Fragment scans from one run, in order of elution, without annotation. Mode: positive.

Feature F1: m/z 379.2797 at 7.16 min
mz: 189.000 207.124 228.045 235.029 265.042 277.929 281.089 334.158 337.209 339.226 341.913 349.970 350.834 376.781 379.283
Intensity: 0.073 0.043 0.065 0.075 0.060 0.048 0.038 0.058 0.128 0.080 0.040 0.055 0.090 0.068 1.000

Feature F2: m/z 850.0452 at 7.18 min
mz: 129.075 168.066 175.990 185.073 185.950 198.866 208.140 227.929 279.963 303.984 311.193 332.226 349.850 387.287 399.162 403.742 409.848 411.944 457.237 477.343 513.284 518.610 563.956 628.968 642.458 673.483 675.978 676.989 706.021 721.480 807.925 807.998 808.997 846.570 848.511 850.043
Intensity: 0.067 0.046 0.041 0.073 0.041 0.043 0.035 0.076 0.051 0.048 0.048 0.052 0.057 0.038 0.041 0.062 0.041 0.038 0.044 0.038 0.043 0.038 0.052 0.044 0.046 0.040 0.201 0.113 0.046 0.036 0.103 1.000 0.084 0.048 0.046 0.263

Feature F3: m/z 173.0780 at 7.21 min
mz: 113.935 133.931 141.125 148.971 149.945 163.941 167.954 167.967 173.077
Intensity: 0.047 0.081 0.081 0.091 0.125 0.078 0.074 0.095 1.000

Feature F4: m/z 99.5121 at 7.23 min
mz: 88.004 90.945 96.008 97.007
Intensity: 1.000 0.160 0.790 0.380

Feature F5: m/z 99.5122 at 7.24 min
mz: 87.003 88.002 88.047 97.009 97.994 98.010
Intensity: 0.584 0.277 0.238 1.000 0.327 0.317

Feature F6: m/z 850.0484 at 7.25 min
mz: 164.017 184.071 215.945 230.923 274.096 280.999 289.992 292.906 320.920 359.947 381.838 387.935 392.904 400.659 411.937 432.893 472.925 478.324 478.682 492.308 498.285 523.933 523.999 524.497 614.823 651.031 675.980 676.997 678.003 697.915 800.531 805.613 807.904 807.999 808.998 850.045
Intensity: 0.035 0.064 0.030 0.034 0.044 0.038 0.031 0.038 0.038 0.043 0.030 0.030 0.031 0.030 0.031 0.034 0.050 0.044 0.047 0.035 0.049 0.034 0.030 0.031 0.031 0.035 0.092 0.031 0.038 0.033 0.034 0.031 0.031 1.000 0.244 0.335

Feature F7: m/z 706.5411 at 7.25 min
mz: 125.001 128.082 132.102 133.086 184.039 184.073 185.081 187.071 276.024 293.141 294.884 313.270 341.296 361.915 406.776 421.260 430.346 523.459 547.227 588.087 593.675 627.343 629.700 643.995 666.619 683.593 685.132 690.904 703.203 703.440 703.526 703.570 704.520 704.601 704.919 706.538
Intensity: 0.069 0.018 0.014 0.018 0.040 1.000 0.052 0.020 0.030 0.015 0.016 0.014 0.017 0.018 0.014 0.014 0.016 0.019 0.021 0.015 0.014 0.015 0.025 0.014 0.014 0.017 0.015 0.015 0.016 0.017 0.024 0.025 0.073 0.019 0.025 0.361

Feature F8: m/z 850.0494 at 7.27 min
mz: 138.974 154.166 172.963 186.080 267.997 299.928 315.947 317.941 321.183 339.932 409.947 453.965 523.964 534.730 539.835 554.034 563.958 583.958 649.476 675.971 729.740 755.557 783.849 791.177 795.478 798.425 803.913 807.925 807.996 809.004 809.583 809.995 810.265 812.748 846.181 850.046
Intensity: 0.070 0.053 0.058 0.068 0.053 0.053 0.085 0.073 0.063 0.053 0.061 0.056 0.058 0.058 0.080 0.068 0.099 0.087 0.068 0.184 0.056 0.063 0.056 0.056 0.063 0.056 0.061 0.123 1.000 0.245 0.058 0.085 0.063 0.077 0.065 0.494

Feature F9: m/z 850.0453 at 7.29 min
mz: 164.955 204.091 208.964 224.985 233.988 238.953 245.932 248.919 259.971 272.969 289.940 327.982 363.927 411.936 427.945 431.949 433.164 462.038 474.186 480.743 480.969 502.324 519.281 523.952 544.960 621.140 666.794 675.994 771.819 776.931 807.921 807.995 809.006 846.890 847.516 850.050
Intensity: 0.085 0.055 0.066 0.050 0.057 0.059 0.092 0.123 0.066 0.064 0.052 0.076 0.062 0.085 0.057 0.095 0.059 0.057 0.057 0.066 0.062 0.052 0.057 0.055 0.052 0.057 0.073 0.166 0.064 0.055 0.166 1.000 0.149 0.071 0.057 0.436

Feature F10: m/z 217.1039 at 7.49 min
mz: 83.022 118.078 151.944 153.943 171.948 175.984 192.982 195.037 195.127 217.104
Intensity: 0.063 0.054 0.061 0.029 0.061 0.073 0.066 0.044 0.051 1.000

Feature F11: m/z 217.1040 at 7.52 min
mz: 133.930 168.000 174.956 185.960 191.997 193.965 194.967 196.140 204.948 217.104
Intensity: 0.121 0.101 0.070 0.054 0.113 0.058 0.105 0.163 0.078 1.000

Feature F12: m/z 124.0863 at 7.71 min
mz: 105.953 124.087
Intensity: 0.116 1.000

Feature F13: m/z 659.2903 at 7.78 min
mz: 146.091 177.113 205.034 253.190 275.100 276.904 292.106 324.777 339.847 340.215 350.015 379.191 394.084 422.846 450.313 456.950 471.084 496.205 502.957 520.186 549.484 552.994 568.080 575.293 580.035 582.249 583.243 598.636 615.437 615.872 639.313 641.042 656.344 656.484 657.346 659.284
Intensity: 0.108 0.059 0.077 0.049 0.051 0.062 0.049 0.054 0.103 0.054 0.105 0.054 0.044 0.069 0.062 0.049 0.054 0.075 0.046 0.062 0.046 0.054 0.046 0.054 0.054 0.044 0.054 0.049 0.062 0.080 0.082 0.051 0.046 0.077 0.054 1.000

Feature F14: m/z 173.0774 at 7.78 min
mz: 125.964 126.970 133.928 149.976 154.972 167.976 173.078
Intensity: 0.086 0.086 0.058 0.062 0.066 0.070 1.000

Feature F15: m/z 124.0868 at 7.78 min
mz: 113.961 124.085
Intensity: 0.141 1.000

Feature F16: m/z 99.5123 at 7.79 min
mz: 79.995 87.006 88.004 96.009 97.010 98.006
Intensity: 0.338 0.465 0.394 0.296 1.000 0.211

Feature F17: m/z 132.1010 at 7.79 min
mz: 86.095 106.012 107.017 109.018 111.020 112.017 113.966 132.103
Intensity: 1.000 0.117 0.163 0.133 0.342 0.189 0.143 0.786

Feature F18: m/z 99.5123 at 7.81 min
mz: 77.998 87.002 88.003 92.946 97.010
Intensity: 0.912 0.706 0.323 0.765 1.000

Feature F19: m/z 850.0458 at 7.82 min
mz: 140.069 184.074 199.075 206.014 227.927 228.916 264.110 272.101 305.976 381.280 386.293 387.310 432.190 449.242 464.257 497.173 507.261 511.283 529.944 532.375 543.354 560.674 600.268 619.412 633.984 655.980 675.978 685.853 693.983 711.589 745.610 754.547 767.427 807.999 809.007 850.054
Intensity: 0.064 0.144 0.046 0.056 0.040 0.040 0.049 0.041 0.064 0.048 0.041 0.064 0.040 0.048 0.043 0.040 0.041 0.040 0.048 0.058 0.040 0.041 0.051 0.041 0.046 0.043 0.091 0.043 0.074 0.040 0.049 0.051 0.048 1.000 0.140 0.460

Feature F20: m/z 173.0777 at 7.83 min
mz: 125.955 130.973 131.931 154.967 155.079 155.145 155.969 160.094 165.962 173.076
Intensity: 0.086 0.082 0.136 0.191 0.097 0.082 0.078 0.086 0.070 1.000

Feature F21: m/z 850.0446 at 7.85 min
mz: 164.995 227.923 229.113 232.919 248.912 265.103 275.944 281.261 285.236 294.119 299.263 319.930 324.026 330.910 397.742 431.934 431.954 528.726 562.593 591.211 609.298 634.076 636.302 667.946 675.978 676.777 699.869 726.485 732.548 755.544 806.960 808.000 808.999 832.480 848.392 850.053
Intensity: 0.059 0.079 0.075 0.045 0.037 0.044 0.040 0.055 0.042 0.037 0.048 0.079 0.044 0.037 0.044 0.037 0.039 0.037 0.037 0.050 0.053 0.037 0.045 0.044 0.193 0.045 0.045 0.039 0.040 0.039 0.053 1.000 0.290 0.039 0.042 0.435

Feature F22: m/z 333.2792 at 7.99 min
mz: 81.068 93.065 109.100 121.104 133.101 135.117 139.075 161.133 162.904 171.118 179.104 181.121 187.033 191.180 195.105 199.156 205.198 205.985 207.169 213.164 217.101 217.159 221.149 243.868 249.185 250.187 253.926 271.849 273.219 273.845 292.240 314.084 329.794 333.278
Intensity: 0.118 0.079 0.075 0.071 0.089 0.089 0.139 0.075 0.064 0.104 0.068 0.111 0.089 0.061 0.075 0.086 0.075 0.104 0.075 0.061 0.082 0.093 0.050 0.086 0.082 0.071 0.107 0.064 0.071 0.061 0.075 0.057 0.061 1.000

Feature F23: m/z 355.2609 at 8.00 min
mz: 80.021 97.046 115.057 187.151 189.108 205.104 207.071 210.157 241.206 295.155 295.271 314.288 331.300 332.302 336.184 339.177 339.213 349.308 351.300 353.176 353.257 353.295 355.257
Intensity: 0.046 0.049 0.049 0.032 0.046 0.076 0.068 0.083 0.046 0.042 0.064 0.054 0.154 0.059 0.032 0.061 0.081 0.090 0.051 0.135 0.144 0.073 1.000

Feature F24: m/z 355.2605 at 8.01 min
mz: 95.017 103.059 131.086 173.139 235.068 239.146 243.075 283.143 289.846 297.201 331.297 331.824 332.311 336.162 351.328 353.279 355.260
Intensity: 0.046 0.055 0.117 0.022 0.017 0.033 0.047 0.036 0.031 0.028 0.139 0.031 0.046 0.036 0.025 0.167 1.000

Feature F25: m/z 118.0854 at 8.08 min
mz: 112.954 118.084
Intensity: 0.055 1.000

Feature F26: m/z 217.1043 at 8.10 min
mz: 151.947 171.946 175.098 201.131 217.104
Intensity: 0.047 0.044 0.105 0.088 1.000

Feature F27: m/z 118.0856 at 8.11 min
mz: 94.942 118.086
Intensity: 0.121 1.000

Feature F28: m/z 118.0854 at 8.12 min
mz: 76.932 118.087
Intensity: 0.048 1.000

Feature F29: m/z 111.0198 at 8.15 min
mz: 87.003 96.009 97.011 97.029 98.007 100.016 106.014 109.017
Intensity: 0.137 0.129 1.000 0.126 0.103 0.067 0.541 0.183

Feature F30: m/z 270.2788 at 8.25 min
mz: 91.054 120.054 135.014 139.018 148.080 191.995 226.134 234.897 244.005 270.280
Intensity: 0.107 0.136 0.131 0.131 0.126 0.112 0.063 0.097 0.107 1.000

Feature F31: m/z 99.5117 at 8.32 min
mz: 79.017 88.004 96.001 97.006
Intensity: 0.569 0.627 0.510 1.000

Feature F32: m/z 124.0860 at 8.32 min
mz: 106.075 124.087
Intensity: 0.124 1.000

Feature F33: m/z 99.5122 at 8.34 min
mz: 88.004 97.010 97.029
Intensity: 0.094 1.000 0.245

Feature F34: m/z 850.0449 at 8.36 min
mz: 184.076 190.121 240.098 245.941 258.953 263.093 287.997 320.916 323.164 358.933 387.318 431.959 451.954 458.156 470.097 502.903 504.344 563.978 564.999 574.999 579.233 583.969 655.975 675.975 695.471 734.550 807.993 808.089 808.506 808.990 820.945 829.553 847.554 847.621 848.050 850.048
Intensity: 0.064 0.046 0.040 0.073 0.054 0.048 0.042 0.046 0.046 0.062 0.046 0.085 0.046 0.075 0.044 0.048 0.054 0.052 0.064 0.050 0.042 0.058 0.096 0.077 0.050 0.054 1.000 0.056 0.046 0.162 0.050 0.052 0.044 0.050 0.048 0.351

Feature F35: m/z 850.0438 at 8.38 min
mz: 222.960 288.008 292.949 305.976 309.973 325.043 334.993 335.942 429.682 431.968 450.339 467.369 477.335 655.934 655.975 675.985 693.975 695.979 728.506 731.189 735.023 795.504 806.615 807.834 807.878 808.004 808.280 808.801 808.843 808.905 808.996 809.985 830.468 832.452 846.559 850.044
Intensity: 0.067 0.090 0.094 0.110 0.071 0.056 0.065 0.056 0.092 0.067 0.052 0.054 0.071 0.058 0.052 0.158 0.060 0.062 0.071 0.071 0.056 0.056 0.056 0.050 0.052 1.000 0.077 0.050 0.050 0.077 0.242 0.079 0.052 0.052 0.073 0.598

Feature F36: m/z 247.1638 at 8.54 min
mz: 80.944 110.967 124.086 152.054 190.115 204.078 204.928 212.139 213.140 221.150 243.105 247.166
Intensity: 0.079 0.090 1.000 0.112 0.054 0.054 0.137 0.147 0.130 0.414 0.065 0.212

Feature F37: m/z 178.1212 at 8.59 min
mz: 91.054 119.048 136.924 155.972 178.124
Intensity: 0.201 0.112 0.036 0.052 1.000

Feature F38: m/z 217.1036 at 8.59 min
mz: 99.114 133.929 135.926 138.038 142.125 159.992 194.966 217.106
Intensity: 0.081 0.106 0.094 0.114 0.154 0.085 0.049 1.000

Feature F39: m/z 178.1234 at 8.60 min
mz: 91.052 119.046 135.926 137.924 138.136 153.957 178.121
Intensity: 0.078 0.128 0.042 0.147 0.036 0.058 1.000

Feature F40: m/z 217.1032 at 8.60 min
mz: 174.962 176.948 194.940 194.970 197.867 217.102
Intensity: 0.112 0.037 0.047 0.078 0.051 1.000

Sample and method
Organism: Mus musculus
Instrument: Bruker impact HD (Q-TOF)
Study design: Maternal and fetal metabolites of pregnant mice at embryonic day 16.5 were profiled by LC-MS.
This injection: time: embryonic day 16.5
Project: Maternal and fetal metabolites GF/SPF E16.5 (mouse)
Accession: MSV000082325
